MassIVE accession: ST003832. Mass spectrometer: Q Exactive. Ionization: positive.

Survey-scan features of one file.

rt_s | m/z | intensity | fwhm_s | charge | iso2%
658 | 706.225 | 4.1e5 | 28 | - | -
658 | 617.821 | 3.7e5 | 30 | 2 | -
658 | 618.198 | 3.3e5 | 30 | - | -
658 | 617.696 | 1.6e5 | 31 | - | -
658 | 705.794 | 1.4e5 | 14 | - | -
658 | 618.448 | 1.4e5 | 30 | - | -
658 | 551.953 | 1.2e5 | 24 | 1 | -
658 | 567.969 | 1.1e5 | 27 | - | -
658 | 905.734 | 9.5e4 | 25 | - | -
658 | 906.463 | 8.3e4 | 11 | - | -
658 | 706.003 | 7.4e4 | 9 | - | -
660 | 627.948 | 3.4e5 | 25 | - | -
660 | 705.938 | 2.9e5 | 30 | - | -
660 | 823.427 | 1.4e5 | 15 | 2 | -
660 | 766.929 | 9.8e4 | 27 | - | -
660 | 832.090 | 5.9e4 | 14 | - | -
660 | 767.084 | 5.0e4 | 21 | - | -
661 | 139.018 | 7.7e4 | 28 | - | -
661 | 545.960 | 6.5e4 | 25 | - | -
661 | 629.947 | 6.2e4 | 19 | - | -
663 | 342.103 | 3.2e5 | 16 | 1 | -
663 | 706.368 | 3.0e5 | 33 | - | -
663 | 261.071 | 2.4e5 | 12 | - | -
663 | 383.115 | 2.2e5 | 13 | - | -
663 | 589.009 | 1.9e5 | 18 | 1 | 25
663 | 380.111 | 1.5e5 | 12 | - | -
663 | 413.103 | 8.1e4 | 25 | - | -
663 | 824.262 | 7.9e4 | 36 | - | -
663 | 706.797 | 7.6e4 | 27 | - | -
663 | 988.714 | 5.7e4 | 21 | - | -
663 | 996.608 | 5.7e4 | 15 | - | -
663 | 829.339 | 5.7e4 | 12 | - | -
663 | 227.054 | 4.4e4 | 11 | - | -
663 | 213.094 | 4.3e4 | 54 | - | -
664 | 525.030 | 2.5e5 | 19 | - | -
664 | 830.841 | 2.4e5 | 18 | - | -
664 | 546.999 | 2.4e5 | 19 | 1 | 20
664 | 905.826 | 1.4e5 | 10 | - | -
664 | 194.085 | 1.3e5 | 98 | - | -
664 | 273.037 | 1.2e5 | 16 | - | -
664 | 163.071 | 7.7e4 | 55 | - | -
664 | 382.097 | 7.5e4 | 19 | - | -
664 | 200.055 | 5.7e4 | 19 | - | -
664 | 249.060 | 4.8e4 | 10 | - | -
664 | 274.055 | 4.8e4 | 15 | - | -
664 | 360.140 | 4.7e4 | 23 | - | -
664 | 263.076 | 3.8e4 | 12 | - | -
666 | 823.762 | 1.7e5 | 36 | - | -
666 | 706.654 | 1.2e5 | 25 | - | -
666 | 628.950 | 1.0e5 | 21 | - | -
666 | 906.280 | 8.6e4 | 46 | - | -
666 | 560.924 | 7.6e4 | 13 | - | -
666 | 988.514 | 6.1e4 | 27 | - | -
666 | 410.024 | 5.9e4 | 12 | - | -
666 | 830.173 | 5.5e4 | 6 | - | -
666 | 216.018 | 5.0e4 | 15 | - | -
666 | 337.087 | 4.3e4 | 16 | - | -
666 | 219.050 | 4.1e4 | 12 | - | -
666 | 329.061 | 4.0e4 | 7 | - | -
667 | 463.112 | 2.4e5 | 18 | 1 | -
667 | 706.511 | 2.1e5 | 30 | - | -
667 | 830.340 | 2.0e5 | 31 | 3 | -
667 | 830.257 | 1.5e5 | 16 | - | -
667 | 200.040 | 1.4e5 | 22 | - | -
667 | 278.087 | 1.3e5 | 27 | - | -
667 | 144.029 | 9.5e4 | 25 | - | -
667 | 324.092 | 8.0e4 | 15 | - | -
667 | 996.507 | 6.8e4 | 22 | - | -
667 | 212.105 | 5.5e4 | 19 | - | -
667 | 259.044 | 5.4e4 | 13 | - | -
667 | 320.097 | 5.3e4 | 22 | - | -
667 | 349.074 | 4.8e4 | 24 | - | -
667 | 81.997 | 4.5e4 | 13 | - | -
667 | 172.024 | 4.2e4 | 30 | - | -
669 | 214.091 | 3.9e5 | 49 | - | -
669 | 830.424 | 2.9e5 | 22 | 3 | -
669 | 906.007 | 1.9e5 | 22 | - | -
669 | 766.698 | 1.7e5 | 7 | - | -
669 | 766.852 | 1.5e5 | 13 | - | -
669 | 165.051 | 1.3e5 | 22 | - | -
669 | 766.621 | 1.2e5 | 25 | - | -
669 | 81.998 | 1.2e5 | 15 | - | -
669 | 767.007 | 1.1e5 | 7 | - | -
669 | 619.821 | 1.0e5 | 16 | - | -
669 | 97.029 | 9.9e4 | 19 | - | -
669 | 294.081 | 9.8e4 | 24 | - | -
669 | 601.952 | 9.7e4 | 18 | - | -
669 | 766.544 | 9.1e4 | 15 | - | -
669 | 137.059 | 7.8e4 | 19 | - | -
669 | 831.757 | 7.6e4 | 36 | - | -
669 | 313.051 | 7.3e4 | 16 | - | -
669 | 97.027 | 7.2e4 | 21 | - | -
669 | 507.972 | 6.9e4 | 15 | - | -
669 | 276.071 | 6.9e4 | 15 | - | -
669 | 410.122 | 6.6e4 | 13 | - | -
669 | 532.974 | 6.6e4 | 18 | - | -
669 | 135.040 | 5.0e4 | 33 | - | -
669 | 619.696 | 4.6e4 | 34 | - | -
670 | 830.507 | 3.0e5 | 34 | - | -
670 | 759.974 | 2.0e5 | 31 | 1 | 24
